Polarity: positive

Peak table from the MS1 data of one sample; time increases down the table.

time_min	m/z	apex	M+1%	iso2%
1.48	287.963	2.2e1	-	-
1.49	449.945	6.8e1	-	-
1.49	462.948	4.1e1	-	-
1.50	113.029	6.0e1	-	-
1.50	141.021	6.0e1	-	-
1.50	125.025	5.2e1	-	-
1.50	143.034	4.8e1	-	-
1.50	450.951	4.6e1	-	-
1.50	227.011	4.4e1	-	-
1.50	222.057	4.2e1	-	-
1.50	228.049	3.4e1	-	-
1.51	440.951	6.3e1	-	-
1.51	157.012	6.1e1	-	-
1.51	406.997	3.6e1	-	-
1.51	123.009	2.4e1	-	-
1.51	111.013	6.9e1	-	-
1.51	394.956	4.0e1	-	-
1.51	148.062	3.9e1	-	-
1.51	147.029	3.8e1	-	-
1.51	130.016	1.4e1	-	-
1.52	215.012	6.2e1	-	-
1.52	175.022	3.4e1	-	-
1.52	189.118	3.2e1	-	-
1.52	348.053	3.0e1	-	-
1.52	248.027	2.3e1	-	-
1.52	189.032	1.3e1	-	-
1.53	215.014	5.6e1	-	-
1.53	406.118	5.0e1	-	-
1.53	116.074	1.3e1	-	-
1.53	484.984	1.2e1	-	-
1.54	188.091	1.5e1	-	-
1.55	229.146	7.3e1	-	-
1.55	130.052	5.4e1	-	-
1.56	166.069	3.1e1	-	-
1.56	185.007	1.7e1	-	-
1.56	175.108	1.7e1	-	-
1.57	158.966	2.8e1	-	-
1.61	158.961	3.8e1	-	-
1.61	130.970	2.9e1	-	-
1.64	153.042	1.5e1	-	-
1.66	170.084	2.1e1	-	-
1.66	148.057	1.3e1	-	-
1.66	275.976	1.2e1	-	-
1.68	113.965	2.7e1	-	-
1.68	136.074	1.1e1	-	-
1.69	141.960	5.5e1	-	-
1.70	170.079	2.2e1	-	-
1.70	117.933	1.2e1	-	-
1.73	158.960	4.7e1	-	-
1.73	166.055	3.0e1	-	-
1.75	128.955	2.8e1	-	-
1.78	348.054	3.9e1	-	-
1.78	143.961	1.6e1	-	-
1.78	117.942	1.4e1	-	-
1.80	121.069	2.6e1	-	-
1.81	385.056	4.8e1	-	-
1.82	696.025	7.6e1	-	-
1.82	385.068	5.3e1	-	-
1.82	313.556	3.8e1	-	-
1.82	129.021	1.4e1	-	-
1.82	148.058	1.2e1	-	-
1.83	673.106	2.2e1	-	-
1.84	816.206	3.9e1	-	-
1.84	113.969	3.4e1	-	-
1.87	407.972	5.9e1	-	-
1.87	205.112	2.9e1	-	-
1.87	360.980	2.1e1	-	-
1.88	666.017	7.5e1	66	-
1.88	538.087	5.1e1	-	-
1.88	119.051	5.1e1	-	-
1.88	298.550	4.8e1	-	-
1.88	304.148	1.3e1	-	-
1.89	130.052	7.1e1	-	-
1.89	289.961	6.8e1	-	-
1.89	269.149	6.8e1	-	-
1.89	538.095	5.7e1	-	-
1.89	275.551	3.2e1	-	-
1.89	213.116	1.9e1	-	-
1.89	152.057	6.2e1	-	-
1.89	219.130	5.2e1	-	-
1.89	189.953	2.2e1	-	-
1.89	269.556	1.9e1	-	-
1.90	221.082	2.7e1	-	-
1.92	169.013	2.1e1	-	-
1.93	170.043	6.6e1	14	-
1.93	189.118	4.4e1	-	-
1.93	233.137	3.0e1	-	-
1.95	357.187	2.1e1	-	-
1.96	133.107	7.2e1	11	-
1.96	157.999	1.2e1	-	-
1.99	219.130	5.2e1	-	-
1.99	322.083	1.7e1	-	-
1.99	206.095	1.2e1	-	-
2.00	229.146	6.0e1	-	-
2.00	311.107	2.7e1	-	-
2.00	613.116	1.6e1	-	-
2.00	104.112	1.4e1	-	-
2.01	111.026	1.4e1	-	-
2.01	143.955	1.2e1	-	-
2.01	687.131	1.2e1	-	-
2.02	116.072	4.4e1	-	-
2.02	649.165	2.0e1	-	-
2.03	284.092	5.0e1	-	-
2.03	116.075	3.7e1	-	-
2.03	158.005	1.8e1	-	-
2.03	193.122	1.7e1	-	-
2.04	258.134	4.9e1	-	-
2.04	447.186	3.2e1	-	-
2.07	186.075	2.3e1	-	-
2.08	141.961	3.9e1	18	-
2.10	326.163	1.8e1	-	-
2.10	171.109	1.2e1	-	-
2.11	128.956	3.7e1	-	-
2.11	130.048	1.2e1	-	-
2.11	261.132	4.9e1	-	-
2.11	184.060	4.4e1	-	-
2.11	246.135	2.6e1	-	-
2.11	158.001	1.7e1	-	-
2.12	113.967	4.8e1	-	-
2.12	215.134	2.1e1	-	-
2.12	201.118	1.7e1	-	-
2.13	316.136	2.7e1	-	-
2.13	288.191	2.3e1	-	-
2.15	422.083	3.1e1	-	-
2.15	260.149	1.7e1	-	-
2.16	132.105	6.6e1	-	-
2.17	478.073	4.0e1	-	-
2.18	102.018	1.3e1	-	-
2.19	141.961	4.9e1	-	-
2.19	262.134	3.1e1	-	-
2.19	574.088	2.1e1	-	-
2.20	481.061	4.5e1	-	-
2.20	574.071	1.9e1	-	-
2.21	158.959	6.4e1	-	-
2.21	203.081	2.7e1	-	-
2.22	299.068	1.2e1	-	-
2.23	130.010	1.3e1	-	-
2.24	269.102	4.9e1	-	-
2.27	351.082	2.6e1	-	-
2.27	323.048	2.1e1	-	-
2.27	151.093	1.4e1	-	-
2.27	491.166	4.4e1	-	-
2.27	145.937	1.6e1	-	-
2.28	102.015	1.7e1	-	-
2.30	130.969	3.9e1	-	-
2.30	158.003	3.6e1	-	-
2.31	539.083	1.9e1	-	-
2.31	356.003	1.4e1	-	-
2.31	141.059	1.4e1	-	-
2.31	383.143	1.2e1	-	-
2.33	128.954	4.5e1	-	-
2.34	283.113	7.0e1	-	-
2.35	114.972	1.4e1	-	-
2.36	374.088	6.6e1	-	-
2.37	297.100	2.8e1	-	-
2.37	111.984	1.1e1	-	-
2.38	113.968	5.6e1	-	-
2.38	130.010	1.6e1	-	-
2.38	111.021	1.5e1	-	-
2.42	179.050	1.8e1	-	-
2.42	116.073	1.2e1	-	-
2.43	158.961	7.5e1	4	-
2.43	130.971	4.4e1	-	-
2.44	128.952	3.4e1	-	-
2.45	375.166	2.0e1	-	-
2.45	389.180	1.8e1	-	-
2.45	169.045	1.5e1	-	-
2.49	362.161	1.9e1	-	-
2.50	286.165	4.4e1	-	-
2.50	186.955	2.4e1	-	-
2.51	376.151	1.7e1	-	-
2.52	180.085	3.0e1	-	-
2.52	158.004	2.6e1	-	-
2.52	376.145	2.3e1	-	-
2.55	149.059	7.0e1	-	-
2.55	534.185	3.5e1	-	-
2.55	103.058	6.4e1	-	-
2.55	452.147	3.3e1	-	-
2.56	452.132	1.8e1	-	-
2.56	201.120	1.5e1	-	-
2.58	745.317	5.5e1	-	-
2.59	434.132	5.0e1	-	-
2.60	395.095	1.3e1	-	-
2.60	128.955	4.3e1	-	-
2.60	338.083	3.3e1	-	-
2.60	115.966	1.3e1	-	-
2.61	114.974	1.2e1	-	-
2.65	384.091	7.4e1	-	-
2.65	318.169	4.5e1	-	-
2.65	369.981	4.1e1	-	-
2.65	156.972	1.2e1	-	-
2.66	137.030	1.8e1	-	-
2.66	195.118	3.5e1	-	-
2.67	158.002	3.3e1	-	-
2.68	130.972	3.8e1	-	-
2.70	449.184	1.4e1	-	-
2.71	492.100	2.7e1	-	-
2.72	111.022	1.9e1	-	-
2.73	201.123	4.1e1	-	-
2.73	186.954	2.4e1	-	-
